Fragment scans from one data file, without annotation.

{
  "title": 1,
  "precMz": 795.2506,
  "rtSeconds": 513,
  "data": [[555.1672, 100], [556.1718, 42], [557.1447, 11], [675.2058, 35], [676.2092, 16], [795.2491, 57]]
}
